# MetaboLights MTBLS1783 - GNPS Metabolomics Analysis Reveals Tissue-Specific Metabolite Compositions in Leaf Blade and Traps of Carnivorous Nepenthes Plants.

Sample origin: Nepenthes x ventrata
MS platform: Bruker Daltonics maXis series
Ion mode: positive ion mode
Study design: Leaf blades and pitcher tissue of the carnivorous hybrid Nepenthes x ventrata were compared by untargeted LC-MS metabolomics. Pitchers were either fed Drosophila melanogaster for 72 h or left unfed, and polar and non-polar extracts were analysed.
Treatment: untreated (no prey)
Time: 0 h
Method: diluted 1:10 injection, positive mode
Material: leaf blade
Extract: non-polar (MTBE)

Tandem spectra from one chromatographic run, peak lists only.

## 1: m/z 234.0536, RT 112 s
<pre>
72.9362; 100
132.9575; 79
142.9538; 70
150.9684; 42
70.9585; 39
191.9707; 28
100.9428; 27
173.9835; 24
167.9687; 24
131.9513; 21
191.9966; 20
144.9573; 16
145.9604; 14
131.9730; 14
176.9834; 14
102.9963; 13
168.9784; 13
116.9254; 12
</pre>

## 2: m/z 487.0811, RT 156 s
<pre>
487.0884; 100
59.0614; 19
71.0498; 15
242.2062; 12
185.0473; 11
325.0331; 11
338.8853; 11
145.0652; 10
326.0310; 10
175.0745; 8
324.0280; 8
123.0403; 8
348.2884; 8
95.0876; 8
165.1269; 8
337.0768; 7
89.0605; 6
485.0938; 5
</pre>

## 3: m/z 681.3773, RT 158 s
<pre>
681.3834; 100
518.3250; 57
519.3245; 27
679.3613; 24
221.1429; 15
520.3301; 14
493.2398; 14
203.8053; 10
518.4738; 10
521.3400; 10
196.1089; 8
159.1160; 8
211.0915; 8
353.2369; 8
395.9536; 7
330.1972; 7
517.3172; 7
597.1636; 7
</pre>

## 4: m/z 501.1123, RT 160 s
<pre>
501.1145; 100
325.0307; 17
499.1068; 13
493.2162; 11
151.0967; 10
345.1955; 10
415.9826; 8
340.0421; 8
339.0540; 7
431.0080; 6
161.1301; 6
145.0493; 6
317.9780; 5
349.0661; 5
247.0089; 5
123.0698; 5
392.9832; 5
411.6667; 4
</pre>

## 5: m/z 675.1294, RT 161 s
<pre>
675.1321; 100
529.0752; 27
530.0626; 12
158.1051; 8
515.3030; 8
223.1004; 7
45.0326; 7
531.0811; 7
280.0834; 6
472.0909; 5
517.3118; 5
109.0992; 5
434.2148; 4
514.2978; 4
</pre>

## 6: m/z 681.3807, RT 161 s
<pre>
681.3818; 100
520.3340; 32
679.3632; 17
518.3232; 17
519.3245; 16
188.0463; 14
94.0367; 13
521.3539; 12
112.0099; 12
337.2398; 10
133.0839; 10
303.0528; 10
148.9824; 9
361.2042; 9
181.0503; 9
679.1703; 9
274.1119; 8
177.0557; 8
</pre>

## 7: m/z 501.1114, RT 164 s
<pre>
501.1159; 100
499.1045; 28
207.1043; 6
320.0611; 6
429.1619; 5
323.2455; 5
376.9984; 5
415.9811; 5
119.0853; 5
269.0926; 4
275.7454; 4
325.0365; 4
211.0897; 3
499.2289; 3
327.0385; 3
</pre>

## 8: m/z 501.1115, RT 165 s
<pre>
501.1154; 100
499.1056; 33
323.0115; 5
325.0269; 5
452.9710; 5
326.0351; 5
499.2108; 5
482.3309; 4
441.1508; 4
</pre>

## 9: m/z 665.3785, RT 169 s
<pre>
502.3298; 100
493.2425; 71
504.3451; 62
503.3328; 41
505.3616; 36
337.2293; 31
588.5639; 28
494.2432; 24
261.0420; 24
454.2278; 24
495.2778; 24
315.1921; 20
633.3567; 18
307.1591; 18
166.1002; 17
663.3057; 17
330.1857; 16
351.2408; 16
</pre>

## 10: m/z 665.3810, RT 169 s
<pre>
665.3862; 100
502.3253; 34
504.3333; 29
503.3326; 25
663.3679; 15
505.3429; 13
255.0568; 10
330.1865; 9
338.2379; 9
493.2374; 9
292.1584; 8
225.0022; 8
501.3183; 8
265.1787; 7
504.3731; 7
323.2521; 7
591.3182; 7
472.3120; 7
</pre>

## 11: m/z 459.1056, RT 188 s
<pre>
307.0584; 100
308.0650; 20
459.1060; 15
73.0274; 9
99.0797; 9
123.0431; 9
251.0754; 9
90.9731; 7
151.0753; 7
147.0407; 7
232.9113; 7
295.0613; 6
280.0730; 6
457.2437; 6
457.2172; 6
279.0663; 5
351.0105; 5
154.0238; 5
</pre>

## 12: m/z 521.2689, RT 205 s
<pre>
521.2696; 100
359.0943; 18
359.2124; 15
187.0731; 11
415.2491; 10
289.0903; 10
353.8116; 9
463.1908; 9
220.9992; 9
204.9419; 8
277.1748; 8
361.1141; 8
185.0381; 8
359.1247; 8
344.0897; 7
363.2131; 7
360.2002; 7
179.9727; 6
</pre>
